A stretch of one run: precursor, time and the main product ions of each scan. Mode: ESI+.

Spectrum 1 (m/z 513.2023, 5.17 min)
Product m/z,INTENSITY
133.0972,13
136.0500,20
147.1187,15
155.1107,17
158.9689,14
184.0568,15
193.1135,15
214.9146,15
221.9976,14
236.1472,14
277.1782,13
301.1439,13
330.2060,14
339.0709,16
375.3037,14
383.1285,13
411.8513,17
417.3057,14
435.2531,15
465.1549,21
483.2262,18
513.1998,100

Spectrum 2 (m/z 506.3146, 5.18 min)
Product m/z,INTENSITY
117.0535,15
121.1014,18
131.0798,17
133.0844,19
141.0796,16
148.1098,100
149.1136,42
197.0775,15
207.0433,18
218.1124,15
236.9308,16
303.9688,16
317.2901,15
347.2184,18
350.0686,18
351.6679,20
353.1586,16
355.2299,22
376.1833,15
391.1521,20
487.2463,17
504.3333,19

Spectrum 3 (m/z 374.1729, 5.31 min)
Product m/z,INTENSITY
91.0565,10
105.0689,31
109.1042,10
119.0817,13
121.0290,9
125.0621,11
130.0859,100
131.0883,32
155.0881,10
160.9192,10
165.1526,11
169.0088,9
181.0797,9
205.1373,17
216.0945,10
258.8787,10
263.2262,11
268.3004,9
287.0857,11
317.1620,11
329.0889,10
332.1286,14

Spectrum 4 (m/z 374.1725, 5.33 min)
Product m/z,INTENSITY
130.0847,100
135.0489,16
136.1054,19
169.0166,15
170.1050,20
179.9434,17
193.0607,15
194.9318,15
203.0874,15
215.9806,17
220.8779,18
225.0532,16
245.0464,15
259.1575,19
278.0965,23
283.0703,15
288.1085,20
289.1702,15
305.1701,20
329.0746,14
333.2032,15
372.2867,15

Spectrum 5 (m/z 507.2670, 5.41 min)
Product m/z,INTENSITY
134.0956,60
142.9437,56
149.0440,78
151.1090,53
211.0719,57
218.1653,48
223.8816,75
239.0616,54
260.8522,60
286.1899,49
308.9124,52
319.9082,66
322.2512,69
335.1829,56
336.2988,48
404.7856,48
448.2072,59
488.4113,72
489.4178,100
490.4101,66
490.4894,62
505.3842,48

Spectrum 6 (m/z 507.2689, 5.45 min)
Product m/z,INTENSITY
149.0220,57
159.1192,66
184.0809,69
185.0488,83
214.0923,59
275.1601,57
278.1462,64
282.8828,56
305.1006,69
326.1496,61
329.0710,70
348.0566,61
363.2945,65
369.9096,69
394.2922,56
408.9561,73
444.2003,64
473.2244,61
474.1947,63
488.4240,100
489.3524,78
496.5637,65

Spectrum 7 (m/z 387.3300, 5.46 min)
Product m/z,INTENSITY
95.0844,16
109.0996,13
112.0715,13
115.0861,100
116.0725,14
116.0908,18
117.0965,12
133.0935,13
139.0890,13
141.0665,23
142.0668,13
158.0813,40
159.0389,17
246.0787,13
257.0951,15
263.1327,13
277.0884,13
277.2110,14
279.2227,14
286.0919,13
302.1633,13
351.3056,14

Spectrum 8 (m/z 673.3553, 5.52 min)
Product m/z,INTENSITY
163.1120,70
191.1438,76
241.1911,57
248.1218,79
260.2161,70
277.2112,74
298.2360,65
313.0959,87
329.1110,82
351.2478,92
354.8622,57
394.9081,63
439.2856,60
457.2180,60
483.3266,78
566.1201,60
595.3837,63
612.7479,61
655.3942,63
671.0879,58
671.2890,74
671.3853,100

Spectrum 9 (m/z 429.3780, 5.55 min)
Product m/z,INTENSITY
96.0452,16
114.0517,17
116.0698,60
131.0771,16
158.0824,22
168.0809,17
181.9239,16
204.0836,18
213.0738,17
225.9342,16
236.1454,16
237.2149,39
254.2400,24
258.9359,17
273.1299,17
274.7934,16
280.2572,16
326.3029,16
346.1425,17
352.2817,100
370.2932,49
388.2747,18

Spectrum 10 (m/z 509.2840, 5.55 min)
Product m/z,INTENSITY
122.0710,77
140.1492,68
185.0403,63
188.9072,62
196.1642,77
217.1691,100
236.9238,69
236.9912,100
237.1383,87
273.9791,88
275.1696,74
289.1154,68
294.2853,73
301.9066,72
347.2208,63
355.1461,82
373.0887,79
381.1896,67
390.3442,72
401.1724,69
419.2254,64
445.2778,63

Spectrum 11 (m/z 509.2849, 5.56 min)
Product m/z,INTENSITY
109.1014,48
138.0976,83
158.9933,58
195.0980,100
203.0528,66
204.0494,58
222.1776,53
229.0680,67
254.0052,46
271.0353,51
303.8565,60
311.1750,47
311.8635,58
323.9635,60
328.1682,48
371.1843,47
397.2277,61
433.2358,69
442.8661,70
452.7166,95
493.3522,51
506.4924,47

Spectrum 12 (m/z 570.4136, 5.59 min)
Product m/z,INTENSITY
100.1119,34
136.1194,12
137.0963,11
146.1171,100
161.1287,13
171.1161,12
173.1004,12
175.1435,16
186.1277,13
195.1039,14
261.1427,13
274.0816,13
277.1030,12
279.1559,17
287.2373,14
300.1287,11
353.2588,18
407.2783,18
418.0980,11
505.2712,12
523.3651,12
552.3878,57

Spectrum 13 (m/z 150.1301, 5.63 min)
Product m/z,INTENSITY
47.9358,5
91.0536,4
93.0518,3
93.0672,5
93.0844,4
94.0624,4
106.0685,6
107.0101,4
108.0808,5
115.0509,4
117.0533,5
119.0513,4
119.0752,5
120.0801,14
121.0902,3
122.0777,4
134.0958,65
135.1034,100
135.1436,4
136.1080,14
138.0908,6
150.1261,22

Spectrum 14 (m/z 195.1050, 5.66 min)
Product m/z,INTENSITY
93.0302,7
95.0501,30
96.0540,14
110.9784,7
121.0288,100
122.0357,5
122.8618,4
123.0725,6
132.0910,6
133.0928,8
158.0840,7

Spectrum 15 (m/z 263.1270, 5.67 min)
Product m/z,INTENSITY
91.0679,22
92.0563,24
97.0701,18
98.9833,21
107.0863,26
109.0704,31
112.9896,22
125.0577,21
131.0002,45
147.0291,38
149.0146,20
156.0338,25
168.9492,20
169.0139,18
177.0345,24
180.9458,23
189.9814,20
204.1664,19
223.1760,23
227.0219,23
234.1844,17
261.1295,100

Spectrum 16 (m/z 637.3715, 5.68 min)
Product m/z,INTENSITY
102.0921,19
131.0773,19
175.9504,17
177.0927,18
186.9078,19
209.0839,16
226.9378,18
226.9618,17
233.0648,20
283.0332,17
300.1149,17
311.2581,18
313.2080,17
365.1050,100
366.1045,28
367.1164,18
394.7136,16
394.8243,16
437.2087,23
438.1968,28
548.2087,16
577.3782,16

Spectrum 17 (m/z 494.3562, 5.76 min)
Product m/z,INTENSITY
49.9374,9
97.1013,10
104.1066,8
105.0733,9
119.0847,12
124.9966,8
141.0507,8
145.0975,8
147.0627,8
162.1228,10
173.0766,8
184.0730,100
211.0683,8
236.1470,43
258.1071,9
277.0050,8
353.8272,8
356.1708,12
385.9489,9
435.2032,8
477.1712,8
492.4158,10

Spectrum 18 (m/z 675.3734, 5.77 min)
Product m/z,INTENSITY
161.1163,55
243.2118,80
244.1967,74
261.1832,76
287.1500,56
287.9870,70
290.2000,61
291.1195,80
299.8947,61
336.1598,72
341.2105,66
350.8880,69
365.1291,67
389.1272,63
407.9828,67
418.0049,56
427.2021,63
461.1627,57
513.3131,75
514.3083,100
628.2294,56
634.3550,57

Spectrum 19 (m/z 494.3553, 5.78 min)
Product m/z,INTENSITY
105.0747,16
107.0823,16
126.0233,16
127.0194,17
144.1004,16
166.0569,16
184.0026,16
184.0734,100
185.0381,15
185.0705,17
189.1239,15
216.0421,18
227.0490,15
236.1464,18
247.1915,15
311.2462,15
326.8689,15
339.9727,18
379.1883,17
392.1837,16
403.2490,16
409.2983,16

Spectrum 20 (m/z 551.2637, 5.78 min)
Product m/z,INTENSITY
112.1283,12
121.0641,13
140.1425,12
146.9665,13
207.0632,11
212.9862,11
228.9513,15
231.0671,12
233.2353,18
249.0052,12
260.9259,11
278.1828,11
318.8800,13
321.2050,12
325.0328,12
325.2352,100
326.2383,49
356.1905,12
359.0396,11
462.1162,12
519.2534,12
549.3615,13

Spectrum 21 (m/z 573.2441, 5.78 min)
Product m/z,INTENSITY
184.0728,47
200.9461,44
201.1210,44
238.9598,45
263.8725,44
271.0001,62
271.1312,48
281.0615,48
288.9165,55
302.8938,45
307.1866,42
311.2573,100
315.2511,42
337.8879,44
358.1614,65
363.1315,42
408.8716,43
451.1187,60
465.7599,51
492.2095,55
502.2210,48
533.2556,44

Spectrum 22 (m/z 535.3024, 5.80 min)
Product m/z,INTENSITY
141.0797,61
155.0092,53
162.9964,57
173.0878,87
179.0638,59
203.0197,65
208.1274,64
247.0417,60
247.0918,62
262.9603,72
288.2746,64
326.8839,68
366.2562,61
383.1871,66
390.3389,100
393.1663,57
414.0316,62
454.1893,57
469.1816,55
505.2654,72
520.4040,56
533.2690,60

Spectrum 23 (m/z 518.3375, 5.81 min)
Product m/z,INTENSITY
104.1091,84
109.0977,15
123.0806,19
126.0592,17
146.9861,17
158.9664,20
161.0913,15
167.0743,18
184.0732,100
185.0896,21
187.0716,21
199.0270,19
215.1862,17
216.9766,16
229.1173,18
240.1060,17
261.1707,19
290.0920,16
293.0077,15
295.1408,15
319.1507,19
515.3273,16

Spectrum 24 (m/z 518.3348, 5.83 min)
Product m/z,INTENSITY
96.0786,10
104.1076,27
134.1047,9
146.9818,18
155.1130,10
184.0724,100
258.1078,28
277.2144,9
286.0988,9
289.1906,10
316.9036,12
331.1322,10
344.7970,10
401.2294,10
413.2254,11
429.2301,11
430.2531,10
443.7098,10
457.2312,15
469.2498,10
498.3394,12
515.3679,10

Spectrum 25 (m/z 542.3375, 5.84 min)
Product m/z,INTENSITY
104.1080,46
123.0762,5
127.0062,6
133.0629,7
173.0773,6
181.0186,6
182.1186,7
184.0732,100
185.0740,9
223.0398,8
237.1115,6
258.1093,8
285.0869,7
286.1228,6
286.8908,6
304.9726,7
312.1743,6
327.1430,7
368.4496,7
378.0272,6
481.2336,7
482.2165,6

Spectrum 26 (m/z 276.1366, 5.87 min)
Product m/z,INTENSITY
98.9757,31
103.0539,20
105.0229,21
109.8558,18
111.0186,20
118.0290,21
130.9998,59
136.1245,20
147.0288,31
149.0095,40
156.0363,100
157.0029,18
160.1153,19
167.0204,17
177.0083,25
191.0263,31
192.1084,22
195.0685,20
205.0432,23
207.0465,20
217.0325,23
257.1884,18

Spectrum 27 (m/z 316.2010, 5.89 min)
Product m/z,INTENSITY
119.0819,16
123.1157,12
127.0563,42
129.0688,12
135.1415,13
136.1266,14
141.0890,12
145.0020,12
157.1048,12
168.0505,14
169.1030,100
175.0675,11
181.1165,13
186.1301,13
187.1123,13
197.0997,14
215.1068,33
231.1036,14
234.0415,13
259.1769,11
289.1603,11
308.1013,14

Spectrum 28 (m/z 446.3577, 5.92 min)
Product m/z,INTENSITY
107.9656,15
121.0970,16
137.1292,19
139.0093,18
144.0992,35
147.0655,16
152.9838,15
162.1157,16
167.1101,16
200.1261,16
218.1358,18
227.1811,15
236.1498,100
245.1806,16
261.1029,14
280.2681,15
285.2444,34
330.0576,15
351.1939,16
359.2509,16
361.2454,18
428.3336,23

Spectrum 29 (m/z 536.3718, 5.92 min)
Product m/z,INTENSITY
104.1070,100
188.1100,32
210.9562,32
217.2021,53
227.1031,32
250.9260,32
273.2689,35
283.1442,34
283.2011,39
309.1817,34
312.1845,34
320.2107,49
324.2728,38
351.0708,39
353.1809,36
355.1960,32
365.2662,33
395.8341,39
409.2180,36
439.2731,33
533.2947,32
534.2964,68

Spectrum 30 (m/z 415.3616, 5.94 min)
Product m/z,INTENSITY
113.0701,22
115.0867,100
116.0704,43
116.0886,15
117.0722,23
133.0961,25
139.0866,16
141.0675,33
147.0243,13
156.1408,14
158.0792,19
159.0725,26
166.0003,16
282.2738,13
285.0795,15
303.1118,13
307.1306,17
332.1069,16
343.9583,17
359.2619,15
361.3163,13
380.3152,30

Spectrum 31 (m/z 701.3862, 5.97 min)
Product m/z,INTENSITY
150.0928,59
249.1509,54
269.2272,100
287.2360,60
301.2783,59
324.1399,54
345.1595,54
360.9161,70
375.1453,63
383.2216,60
393.8762,55
400.1416,54
417.3422,56
420.1845,55
423.1229,57
436.2723,61
469.0945,61
497.0250,55
567.2473,63
612.4617,54
623.2559,86
685.8041,59

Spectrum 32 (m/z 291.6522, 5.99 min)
Product m/z,INTENSITY
98.9854,73
104.1089,46
105.1112,66
107.0844,40
113.0003,47
117.9617,82
131.0866,42
157.0773,54
184.0688,100
192.9585,46
204.1752,51
210.9643,45
220.9105,52
229.9371,41
235.9727,44
240.0951,62
255.1372,45
269.1457,45
270.0639,45
278.0780,63
287.2040,58
290.1492,40

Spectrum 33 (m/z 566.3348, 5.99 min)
Product m/z,INTENSITY
95.0475,4
104.1063,6
125.0032,6
137.1058,3
145.1050,3
146.9803,20
147.0293,4
184.0733,100
185.1173,4
192.1052,4
226.9411,4
238.9660,3
253.1060,3
361.2719,9
383.2595,10
384.2510,3
413.2295,4
443.1357,3
505.2517,5
507.2489,17
508.2514,4
524.2540,3

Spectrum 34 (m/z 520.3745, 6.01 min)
Product m/z,INTENSITY
105.1124,45
117.0728,54
145.0978,44
155.0040,48
176.9129,47
184.0746,82
207.0976,46
235.0869,44
236.1523,100
237.1555,42
271.0984,46
285.9944,42
353.2705,43
371.7148,54
394.2556,42
415.2867,76
417.2810,55
423.3646,55
443.2865,52
482.8147,49
502.3516,41
503.3278,41

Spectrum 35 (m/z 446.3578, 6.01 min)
Product m/z,INTENSITY
91.0547,10
109.1017,8
144.0999,21
144.1238,9
156.0563,8
178.1300,11
184.1080,11
188.0580,11
193.0801,9
200.1227,9
217.1932,10
223.1613,8
231.1367,9
235.9574,8
236.1465,100
237.1499,17
266.1534,9
285.2343,11
341.2620,9
406.0555,8
428.3396,11
429.3414,11

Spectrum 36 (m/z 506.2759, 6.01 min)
Product m/z,INTENSITY
103.0577,71
104.1133,81
148.0155,63
173.0718,73
180.1010,100
192.9502,66
195.0291,99
199.1474,70
205.1261,88
236.1592,64
274.0919,78
276.1915,64
277.1051,78
298.8823,64
301.1817,84
345.3589,82
348.8889,73
349.2235,78
351.1416,74
351.8990,75
361.0524,73
421.1725,78

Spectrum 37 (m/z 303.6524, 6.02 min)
Product m/z,INTENSITY
92.0583,79
95.0844,67
98.9873,69
107.9676,66
124.9970,63
136.0522,72
136.9311,100
139.0280,76
167.0406,67
178.8319,80
180.9540,78
181.0263,82
195.0430,83
196.8483,64
212.2354,94
235.0839,68
240.0286,69
240.1060,89
241.1986,69
242.1949,72
247.1133,89
260.1036,69

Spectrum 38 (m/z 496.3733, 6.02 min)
Product m/z,INTENSITY
101.1133,27
138.1331,29
144.1073,32
145.0954,27
147.1185,28
154.0885,33
158.9644,49
181.1575,32
184.0730,53
213.1296,40
217.1962,27
236.1496,100
321.1301,34
322.1473,33
335.2555,63
359.1942,28
361.2642,29
487.7557,29
493.2875,30
493.8578,30
494.2339,29
494.2644,34

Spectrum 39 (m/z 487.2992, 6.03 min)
Product m/z,INTENSITY
133.1017,56
144.1046,44
146.9834,60
147.0292,58
147.0823,62
173.1346,43
174.0851,51
176.9949,50
194.1130,58
195.0391,100
203.1356,56
225.0323,47
256.0081,51
263.1747,48
333.1960,50
346.8880,45
374.2438,53
417.1345,54
421.2323,46
429.2603,45
437.1814,63
485.3576,47

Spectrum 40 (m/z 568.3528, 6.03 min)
Product m/z,INTENSITY
104.1078,15
112.9918,9
128.0285,11
133.1109,11
147.1185,9
171.0772,9
184.0720,100
185.0758,11
198.9789,10
203.1753,10
233.9105,10
236.9213,9
335.9554,10
385.2749,10
454.6764,9
477.1506,9
486.2623,10
487.3073,9
507.2459,31
508.2523,13
518.2017,9
556.2427,9

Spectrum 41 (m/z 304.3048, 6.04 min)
Product m/z,INTENSITY
91.0560,57
92.0558,14
101.9635,7
105.0002,8
105.0695,6
125.0010,12
131.0865,7
136.9341,8
154.9965,7
159.1092,6
160.9874,7
171.0278,7
172.1104,8
175.0489,8
178.9490,8
180.0876,10
192.9557,7
197.0493,7
211.0717,8
212.2350,100
213.2374,30
221.1442,8

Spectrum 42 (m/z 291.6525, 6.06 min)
Product m/z,INTENSITY
91.0547,11
104.1089,19
112.9903,38
118.9202,11
123.1136,11
124.9984,31
135.9223,11
139.0351,14
154.9470,12
162.9466,28
166.0585,11
180.9586,26
184.0715,100
185.0733,11
210.9660,11
212.9815,11
228.9754,21
230.0850,12
237.0501,11
238.0869,11
240.1023,35
258.0444,11

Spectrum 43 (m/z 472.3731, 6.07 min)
Product m/z,INTENSITY
104.1089,32
111.1148,39
144.1008,67
158.0366,33
181.1147,35
184.0739,31
187.0686,33
220.9342,36
236.1486,100
237.1480,34
243.2150,33
265.1382,45
275.1274,32
286.9275,34
303.1744,33
311.2637,32
318.9333,40
332.6877,38
367.0369,32
395.2719,34
403.3730,32
457.2689,33

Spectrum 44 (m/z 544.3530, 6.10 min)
Product m/z,INTENSITY
101.0551,6
102.0900,6
104.1069,24
124.9995,6
147.1122,6
166.0675,6
184.0714,100
185.0768,12
186.0706,10
203.1438,5
231.0213,5
258.1038,9
271.1765,5
271.2716,5
280.1608,6
291.2005,5
309.2474,5
338.1837,6
451.9256,6
483.2445,8
526.3234,6
526.3411,8

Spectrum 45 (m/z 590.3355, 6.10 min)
Product m/z,INTENSITY
104.1065,28
138.1328,10
146.9809,10
151.1086,10
226.9496,9
245.1145,10
300.0941,10
347.0653,9
351.2788,9
373.1697,11
385.2734,10
408.2565,15
486.0990,10
487.1659,10
497.1572,9
505.2485,10
511.4273,10
531.2505,100
532.2561,26
533.2495,9
568.1567,9
588.3713,9

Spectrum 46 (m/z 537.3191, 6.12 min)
Product m/z,INTENSITY
105.1060,64
145.0999,72
149.0946,70
158.9608,69
177.1270,66
204.9974,65
211.1465,84
221.1497,66
241.0683,76
243.2113,72
245.0709,67
257.2187,78
280.1408,75
285.1362,70
285.2160,77
286.2227,96
289.1460,74
321.0545,77
362.1075,69
377.2755,100
379.2495,77
535.2694,66

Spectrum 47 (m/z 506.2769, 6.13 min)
Product m/z,INTENSITY
104.1079,39
121.1015,18
125.0012,20
158.9664,15
184.0704,100
196.0776,15
199.0382,16
224.9372,16
234.0905,20
245.1404,16
269.1559,18
276.1952,17
290.9027,16
308.0283,16
311.2556,15
346.2440,15
398.2695,16
413.2463,28
444.2556,15
447.2684,18
452.2827,15
474.2866,15

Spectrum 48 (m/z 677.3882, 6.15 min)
Product m/z,INTENSITY
155.0412,51
186.1389,72
195.1376,53
203.1414,51
222.0509,58
270.9281,67
292.8949,67
310.1833,72
345.1949,60
357.1604,57
389.7401,53
411.2030,51
411.2940,55
415.2509,51
447.2569,100
477.8641,55
515.3005,57
523.3022,98
524.8422,60
575.8165,69
579.1356,63
656.3829,63

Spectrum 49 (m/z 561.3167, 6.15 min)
Product m/z,INTENSITY
104.1062,100
105.1104,39
132.1006,30
173.0771,16
177.1592,16
233.0925,16
245.2242,19
251.1057,18
278.0800,16
294.2145,18
371.2048,17
399.2665,18
403.1213,16
405.2780,18
432.2603,18
447.2551,16
448.2533,17
461.1791,18
482.3251,17
501.2772,19
527.2004,41
529.2163,22

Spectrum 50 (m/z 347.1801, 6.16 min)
Product m/z,INTENSITY
143.0674,8
145.0643,7
152.9469,9
156.0340,8
159.0766,8
161.1365,8
172.0183,9
229.2014,7
233.0937,32
241.8451,8
251.1014,11
253.1630,7
277.2439,12
289.1523,100
290.1551,23
303.2726,15
304.1352,9
307.1613,21
311.0213,8
322.9481,8
328.2630,8
331.2646,14

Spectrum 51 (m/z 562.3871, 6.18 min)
Product m/z,INTENSITY
104.1066,100
105.8643,12
132.1025,40
133.1050,15
134.0974,14
149.0581,12
167.0717,13
236.1036,12
249.9616,14
289.1523,24
303.1252,12
350.0713,12
365.1473,18
369.1323,12
389.1578,13
395.4767,12
483.2553,16
501.2858,24
505.1590,14
525.2831,14
535.0714,12
559.4050,15

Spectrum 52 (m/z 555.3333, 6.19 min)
Product m/z,INTENSITY
96.0900,3
135.1156,5
151.0668,3
159.1414,3
177.0268,8
184.0714,6
200.9539,3
220.9365,3
233.0884,40
234.0911,8
251.1002,12
253.1526,4
267.1698,3
283.0963,3
289.1518,100
290.1573,16
290.2805,3
291.1568,3
307.1626,14
330.1794,3
383.2439,3
415.1805,4

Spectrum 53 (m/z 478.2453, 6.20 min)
Product m/z,INTENSITY
97.0659,56
137.0611,40
138.0905,52
150.0705,43
158.9632,40
168.0844,48
205.0228,38
261.2049,45
279.2319,43
305.1554,52
313.2691,42
314.2769,76
358.1716,45
359.1855,43
386.2341,40
405.2045,61
414.2766,50
419.0948,44
422.8311,43
433.1033,39
442.2438,100
475.3145,40

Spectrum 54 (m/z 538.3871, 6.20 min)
Product m/z,INTENSITY
104.1060,100
132.1008,37
153.0892,38
157.1068,36
175.1432,50
178.1108,61
189.1343,47
195.0007,43
220.2152,49
246.9342,47
259.9359,36
261.1792,39
276.9518,42
289.1525,60
314.7874,45
327.9230,43
337.1045,40
391.1623,36
413.1917,51
469.3260,38
535.2919,40
536.3975,37

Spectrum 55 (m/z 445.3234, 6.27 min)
Product m/z,INTENSITY
109.1081,66
113.0575,66
126.1329,79
130.0747,70
133.1087,59
193.1190,83
214.0955,61
221.1296,83
222.0658,100
225.1729,70
258.1496,64
270.7776,63
279.0169,63
296.9623,95
300.0191,72
314.0617,76
330.0722,62
337.1826,62
344.1804,62
357.1643,59
400.1700,64
409.7780,64

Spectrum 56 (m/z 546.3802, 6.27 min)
Product m/z,INTENSITY
104.1058,47
121.1007,17
138.1028,19
140.0626,17
144.0833,17
146.9784,52
159.1169,17
165.1299,21
184.0720,87
277.2180,17
285.1706,16
339.2877,54
341.3101,18
342.1747,18
396.2184,19
413.1529,17
457.2806,41
485.2679,49
486.2815,42
528.3422,24
528.3748,20
546.3789,100

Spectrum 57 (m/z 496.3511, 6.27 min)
Product m/z,INTENSITY
104.1080,24
105.1084,19
125.0015,20
140.0626,15
172.0602,19
184.0727,100
185.0711,21
191.0695,16
202.1273,18
217.9420,21
236.1482,29
246.0665,16
313.2651,17
326.0961,19
337.2630,20
363.1849,19
421.2178,16
470.7560,22
478.3213,16
480.4347,19
494.3582,18
494.7831,18

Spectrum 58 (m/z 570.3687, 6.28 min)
Product m/z,INTENSITY
104.1076,21
124.9999,11
137.0966,13
159.1119,11
161.1290,11
167.9809,11
168.9340,11
184.0725,100
193.0803,11
233.0349,12
242.1517,12
258.1048,13
340.1749,13
340.2887,12
363.2949,12
438.2395,13
446.1996,13
463.7610,11
465.2906,11
509.2706,20
509.3650,11
568.3434,11

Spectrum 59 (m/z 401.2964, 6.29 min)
Product m/z,INTENSITY
107.0884,80
107.9717,82
110.1038,79
120.0828,76
131.0819,66
155.0262,76
183.0293,70
188.9131,80
193.0358,68
208.0695,72
215.9103,77
259.0998,76
269.2043,73
295.1674,75
296.0880,83
305.1735,79
329.1467,69
335.2006,100
335.2662,66
337.9902,76
343.1873,73
355.1581,92

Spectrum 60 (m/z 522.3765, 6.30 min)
Product m/z,INTENSITY
125.1356,15
150.9694,15
165.0120,11
169.1951,11
184.0724,100
193.0800,13
199.1108,11
210.0839,11
214.9814,13
223.0839,11
236.1472,18
241.0655,11
284.8779,13
295.1777,13
326.2717,14
351.1956,13
372.1867,12
377.2025,15
377.2992,13
381.7307,13
460.2428,12
481.3330,11

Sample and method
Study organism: Scleractinia
Acquired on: maXis
Preparation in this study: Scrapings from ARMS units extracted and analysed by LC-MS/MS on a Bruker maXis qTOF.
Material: ARMS unit scrapings
Setting: coral reef with pH gradient, Papua New Guinea
Method: maXis qTOF LC-MS
Study: Papua New Guinea pH gradient ARMS
